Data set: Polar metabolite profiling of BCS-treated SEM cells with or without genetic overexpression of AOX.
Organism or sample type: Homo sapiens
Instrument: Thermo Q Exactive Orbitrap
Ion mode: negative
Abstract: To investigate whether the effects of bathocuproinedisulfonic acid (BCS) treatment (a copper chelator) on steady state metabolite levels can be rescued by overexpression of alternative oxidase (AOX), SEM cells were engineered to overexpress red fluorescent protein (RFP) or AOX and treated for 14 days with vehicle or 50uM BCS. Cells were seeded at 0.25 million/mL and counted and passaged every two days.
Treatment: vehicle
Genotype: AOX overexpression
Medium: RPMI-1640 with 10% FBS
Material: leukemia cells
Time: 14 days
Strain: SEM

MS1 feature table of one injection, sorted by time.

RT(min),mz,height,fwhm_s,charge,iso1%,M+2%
17.99,666.282,8.5e5,18,-,-,-
17.99,950.692,7.5e5,19,1,18,-
17.99,633.297,6.7e5,16,-,-,-
17.99,772.249,6.3e5,19,-,-,-
17.99,269.958,5.9e5,24,-,-,-
17.99,825.230,5.7e5,19,-,-,-
17.99,732.094,5.3e5,19,-,-,-
17.99,309.951,4.6e5,24,-,-,-
17.99,683.443,4.5e5,12,-,-,-
17.99,898.210,3.5e5,16,-,-,-
17.99,129.019,3.2e5,23,-,-,-
17.99,803.072,3.0e5,18,-,-,-
17.99,951.193,2.7e5,19,-,-,-
17.99,156.955,2.5e5,23,-,-,-
17.99,931.195,2.5e5,16,-,-,-
17.99,134.973,2.4e5,31,-,-,-
17.99,176.976,2.2e5,28,-,-,-
17.99,620.815,2.2e5,19,-,-,-
17.99,873.716,2.0e5,20,3,82,-
17.99,82.973,1.9e5,26,-,-,-
17.99,136.983,1.8e5,9,-,-,-
17.99,82.087,1.7e5,13,-,-,-
17.99,600.817,1.7e5,9,-,-,-
17.99,87.974,1.5e5,6,-,-,-
17.99,790.077,1.4e5,7,-,-,-
17.99,402.372,1.4e5,13,-,-,-
17.99,163.994,1.4e5,13,-,-,-
17.99,84.991,1.4e5,16,-,-,-
17.99,223.028,1.3e5,5,-,-,-
17.99,220.918,1.2e5,8,-,-,-
17.99,359.891,9.8e4,12,-,-,-
17.99,127.003,9.0e4,6,-,-,-
17.99,674.300,7.2e4,12,-,-,-
18.01,348.888,9.0e5,22,-,-,-
18.01,334.854,1.9e5,28,-,-,-
18.01,334.938,1.8e5,28,-,-,-
18.01,228.908,1.7e5,31,-,-,-
18.01,440.797,1.2e5,26,-,-,-
18.02,296.920,1.0e6,28,-,-,-
18.02,802.741,9.2e5,22,-,-,-
18.02,970.688,7.1e5,20,-,-,-
18.02,931.696,6.4e5,20,-,-,-
18.02,983.678,6.1e5,16,-,-,-
18.02,792.245,5.9e5,19,-,-,-
18.02,686.781,5.7e5,15,-,-,-
18.02,228.920,5.6e5,29,-,-,-
18.02,895.372,4.8e5,16,-,-,-
18.02,400.840,3.6e5,26,-,-,-
18.02,295.405,3.6e5,11,-,-,-
18.02,334.875,3.5e5,26,-,-,-
18.02,706.783,2.6e5,20,-,-,-
18.02,165.973,2.2e5,20,-,-,-
18.02,182.923,1.8e5,23,-,-,-
18.02,628.830,1.7e5,23,-,-,-
18.02,85.752,1.5e5,12,-,-,-
18.02,648.119,1.5e5,6,-,-,-
18.02,76.200,1.4e5,6,-,-,-
18.02,242.947,1.4e5,13,-,-,-
18.02,909.714,1.3e5,7,-,-,-
18.02,369.385,1.3e5,5,-,-,-
18.02,349.390,1.2e5,9,-,-,-
18.02,189.008,1.1e5,22,-,-,-
18.02,866.726,1.0e5,7,-,-,-
18.02,454.851,9.4e4,10,-,-,-
18.02,386.881,7.7e4,6,-,-,-
18.02,586.819,6.1e4,6,-,-,-
18.03,334.929,1.8e5,26,-,-,-
18.03,294.931,1.7e5,26,-,-,-
18.03,228.951,1.4e5,29,-,-,-
18.03,440.923,1.3e5,26,-,-,-
18.03,400.654,1.1e5,16,-,-,-
18.03,460.825,8.8e4,19,-,-,-
18.03,374.889,7.2e4,8,-,-,-
18.03,654.301,6.8e4,9,-,-,-
18.03,418.903,6.0e4,12,-,-,-
18.04,163.963,9.0e5,31,-,-,-
18.04,754.087,7.8e5,16,-,-,-
18.04,162.953,4.6e5,15,-,-,-
18.04,167.961,2.7e5,34,-,-,-
18.04,754.422,2.6e5,13,-,-,-
18.04,294.921,2.6e5,9,-,-,-
18.04,163.015,2.2e5,18,-,-,-
18.04,803.406,2.2e5,4,-,-,-
18.04,270.928,2.2e5,26,-,-,-
18.04,580.313,2.1e5,23,-,-,-
18.04,313.917,1.3e5,6,-,-,-
18.04,257.921,1.2e5,8,-,-,-
18.04,295.037,1.2e5,25,-,-,-
18.04,483.874,1.2e5,20,-,-,-
18.04,412.886,8.8e4,12,-,-,-
18.04,228.901,8.4e4,7,-,-,-
18.04,634.299,8.1e4,7,-,-,-
18.04,561.321,7.3e4,7,-,-,-
18.04,115.002,6.3e4,6,-,-,-
18.06,99.006,3.1e5,25,-,-,-
18.06,315.401,2.0e5,6,-,-,-
18.06,281.248,1.7e5,5,-,-,-
18.06,226.018,1.4e5,10,-,-,-
18.06,138.999,1.2e5,18,-,-,-
18.06,378.886,1.2e5,11,-,-,-
18.06,614.304,9.8e4,9,-,-,-
18.06,205.966,6.8e4,6,-,-,-
18.09,162.967,4.7e5,16,-,-,-
18.09,454.351,2.2e5,8,-,-,-
18.09,271.945,1.2e5,22,-,-,-
18.09,363.886,1.1e5,25,-,-,-
18.11,80.012,1.3e6,37,-,-,-
18.11,122.931,9.9e4,16,-,-,-
18.11,458.909,6.7e4,7,-,-,-
18.14,163.016,1.6e5,13,-,-,-
18.14,229.026,1.4e5,9,-,-,-
18.14,767.750,1.1e5,7,-,-,-
18.14,101.989,1.0e5,13,-,-,-
18.14,228.835,7.8e4,9,-,-,-
18.14,282.940,7.2e4,12,-,-,-
18.16,979.347,1.4e5,6,-,-,-
18.16,102.990,1.1e5,7,-,-,-
18.16,98.025,1.1e5,7,-,-,-
18.16,388.887,7.9e4,6,-,-,-
18.16,185.118,6.7e4,9,-,-,-
18.16,438.865,6.6e4,10,-,-,-
18.19,205.974,8.2e4,9,-,-,-
18.19,838.395,7.3e4,6,-,-,-
18.19,113.024,6.8e4,7,-,-,-
18.19,177.092,6.7e4,6,-,-,-
18.19,812.748,6.4e4,6,-,-,-
18.21,410.960,6.1e4,10,-,-,-
18.21,253.927,6.0e4,6,-,-,-
18.24,266.929,1.6e5,29,-,-,-
18.24,229.022,1.3e5,6,-,-,-
18.24,439.862,8.4e4,7,-,-,-
18.24,188.956,8.0e4,7,-,-,-
18.24,122.961,6.8e4,6,-,-,-
18.26,71.014,1.0e5,9,-,-,-
18.26,200.957,9.2e4,15,-,-,-
18.26,232.925,6.7e4,6,-,-,-
18.26,356.873,6.5e4,7,-,-,-
18.29,726.750,1.8e5,9,-,-,-
18.29,640.782,1.6e5,10,1,37,-
18.29,779.734,1.5e5,7,-,-,-
18.29,620.785,1.5e5,9,1,26,-
18.29,905.694,1.2e5,6,-,-,-
18.29,885.697,8.9e4,9,-,-,-
18.29,180.958,8.8e4,10,-,-,-
18.29,878.710,7.5e4,7,-,-,-
18.29,865.376,7.1e4,6,-,-,-
18.29,461.837,6.5e4,8,-,-,-
18.29,938.678,6.4e4,7,-,-,-
18.29,246.930,5.9e4,13,-,-,-
18.30,567.802,1.3e5,7,1,14,-
18.31,408.855,4.2e5,9,1,11,-
18.31,375.869,3.4e5,9,1,9,-
18.31,746.746,1.7e5,9,-,-,-
18.31,693.765,1.7e5,7,1,32,-
18.31,673.769,1.7e5,7,1,26,-
18.31,799.730,1.4e5,10,-,-,-
18.31,326.909,1.1e5,11,-,-,-
18.31,852.713,1.1e5,7,-,-,-
18.31,668.764,1.0e5,10,-,-,-
18.31,188.948,1.0e5,6,-,-,-
18.31,587.798,8.2e4,9,-,-,-
18.33,456.834,8.6e5,9,1,6,-
18.33,355.873,3.4e5,9,-,-,-
18.34,522.805,4.9e5,11,1,8,11
18.34,628.773,3.9e5,9,1,12,10
18.34,840.705,3.3e5,9,-,-,-
18.34,562.800,3.2e5,10,1,7,-
18.34,734.737,2.1e5,11,-,-,-
18.34,946.670,1.7e5,10,-,-,-
18.34,352.868,1.2e5,9,-,-,-
18.34,284.898,1.1e5,12,-,-,-
18.34,681.756,1.0e5,6,1,24,-
18.34,288.895,9.2e4,8,-,-,-
18.34,807.717,7.6e4,6,-,-,-
18.34,648.769,7.0e4,8,1,35,-
18.34,432.873,6.9e4,9,-,-,-
18.34,860.701,6.7e4,6,-,-,-
18.36,134.985,6.1e4,18,-,-,-
18.39,538.779,2.6e5,8,-,-,-
18.39,644.746,1.8e5,6,1,13,20
18.39,363.860,1.3e5,6,-,-,-
18.39,856.679,1.3e5,8,-,-,-
18.39,750.713,1.3e5,8,-,-,-
18.39,392.881,8.6e4,9,-,-,-
18.39,762.722,7.4e4,6,-,-,-
18.39,383.856,6.9e4,6,-,-,-
18.39,664.741,6.7e4,3,-,-,-
18.39,351.874,6.4e4,11,-,-,-
18.41,472.808,4.0e5,8,1,7,15
18.41,578.773,1.6e5,8,-,-,-
18.41,286.916,1.3e5,12,-,-,-
18.41,424.829,1.1e5,6,1,23,-
18.41,432.816,7.0e5,8,1,7,12
18.41,139.975,4.7e5,6,-,-,-
18.41,660.720,1.4e5,5,-,-,-
18.41,766.688,1.2e5,6,-,-,-
18.41,220.944,1.0e5,18,-,-,-
18.41,872.653,9.6e4,6,-,-,-
18.43,366.844,7.8e5,9,1,4,12
18.43,594.747,9.4e4,7,-,-,-
18.44,326.852,1.2e6,10,1,4,13
18.44,488.782,2.4e5,9,-,-,-
18.44,554.755,1.8e5,8,1,11,26
18.44,200.942,1.5e5,18,-,-,-
18.44,180.932,1.2e5,11,-,-,-
18.44,798.634,6.1e4,6,-,-,-
18.46,610.723,7.4e4,8,-,-,-
18.46,440.803,6.5e4,6,-,-,-
18.46,302.890,6.3e4,15,-,-,-
18.46,448.789,3.9e5,9,1,11,21
18.46,570.729,1.6e5,7,-,-,-
18.46,184.929,1.1e5,18,-,-,-
18.46,676.697,9.8e4,6,1,20,22
18.46,180.952,9.4e4,15,-,-,-
18.46,304.869,8.0e4,13,-,-,-
18.46,506.754,6.7e4,6,-,-,-
18.49,382.818,4.9e5,11,1,5,21
18.49,194.908,2.2e5,17,-,-,-
18.49,504.755,1.7e5,9,-,-,-
18.49,586.702,1.1e5,8,-,-,-
18.49,112.988,7.5e4,29,-,-,-
18.49,692.670,7.0e4,6,1,31,31
18.49,814.608,6.8e4,6,-,-,-
18.51,464.763,3.2e5,9,1,8,30
18.51,262.877,2.4e5,11,-,-,-
18.51,139.975,9.1e5,6,-,-,-
18.51,342.826,9.0e5,11,1,3,20
18.51,156.952,1.5e5,18,-,-,-
18.51,161.957,1.3e5,18,-,-,-
18.51,708.643,5.9e4,8,-,-,-
18.53,398.792,3.7e5,14,1,6,27
18.54,276.853,1.3e6,16,1,3,19
18.54,95.986,1.1e6,23,-,-,-
18.54,358.799,7.0e5,18,1,3,-
18.54,480.737,2.8e5,17,1,7,32
18.54,74.968,1.5e5,25,-,-,-
18.54,520.729,1.5e5,11,-,-,-
18.54,320.844,1.4e5,17,-,-,-
18.54,602.676,1.0e5,14,-,-,-
18.56,198.905,1.1e6,20,-,-,-
18.56,200.903,1.5e5,20,-,-,-
18.58,536.702,1.0e5,23,-,-,-
18.59,139.975,9.0e5,11,-,-,-
18.59,414.766,3.0e5,22,-,-,-
18.59,360.797,1.8e5,22,-,-,-
18.59,618.652,9.5e4,20,1,12,-
18.59,596.668,7.0e4,20,-,-,-
18.61,496.711,2.2e5,20,-,-,-
18.62,154.915,1.1e6,19,-,-,-
18.62,141.974,6.9e4,25,-,-,-
18.64,292.827,6.8e5,16,1,3,30
18.64,374.773,3.5e5,19,1,6,37
18.64,336.817,2.3e5,16,-,-,-
18.64,498.709,9.3e4,21,-,-,-
18.64,338.816,6.9e4,16,-,-,-
18.64,436.773,6.7e4,19,-,-,-
18.64,118.958,4.3e5,25,-,-,-
18.64,430.740,1.4e5,17,-,-,-
18.64,156.913,1.4e5,20,-,-,-
18.64,416.764,9.9e4,21,-,-,-
18.67,97.984,7.6e4,28,-,-,-
18.67,552.677,7.2e4,19,-,-,-
18.67,432.738,6.8e4,17,-,-,-
18.67,114.980,6.2e4,26,-,-,-
18.67,458.755,6.1e4,14,-,-,-
18.69,512.685,1.0e5,17,-,-,-
18.72,121.029,5.7e5,8,-,-,-
18.72,634.625,7.1e4,17,1,16,67
18.75,115.076,6.6e5,13,-,-,-
18.77,244.906,2.4e5,3,-,-,-
18.77,162.960,1.8e5,6,-,-,-
18.77,310.877,8.0e4,11,-,-,-
18.82,121.029,5.7e5,9,-,-,-
18.82,129.019,3.6e5,45,-,-,-
18.90,99.009,2.4e5,11,-,-,-
18.95,166.957,1.2e5,6,-,-,-
18.95,366.844,1.0e5,16,-,-,-
18.95,448.789,7.8e4,15,-,-,-
18.98,112.988,6.2e4,9,-,-,-
19.01,115.076,7.0e5,42,-,-,-
19.01,121.029,6.0e5,23,-,-,-
19.01,129.019,3.4e5,17,-,-,-
19.01,99.009,2.3e5,8,-,-,-
19.03,326.852,1.7e5,20,-,-,-
19.11,432.816,6.0e4,17,-,-,-
19.16,350.870,8.6e4,22,-,-,-
19.16,91.022,1.4e6,22,-,-,-
19.16,244.906,2.3e5,28,-,-,-
19.18,310.877,1.3e5,36,-,-,-
19.18,416.841,6.1e4,32,-,-,-
19.19,112.988,6.4e4,8,-,-,-
19.29,129.019,3.7e5,16,-,-,-
19.29,99.009,2.4e5,13,-,-,-
19.37,99.009,2.3e5,11,-,-,-
19.47,334.896,1.0e5,22,-,-,-
19.48,112.988,6.6e4,9,-,-,-
19.50,121.029,6.7e5,14,-,-,-
19.52,366.970,8.9e4,25,-,-,-
19.55,129.019,3.4e5,25,-,-,-
19.61,116.928,1.6e5,11,-,-,-
19.71,87.045,2.7e5,9,1,5,-
19.74,91.022,1.2e6,9,-,-,-
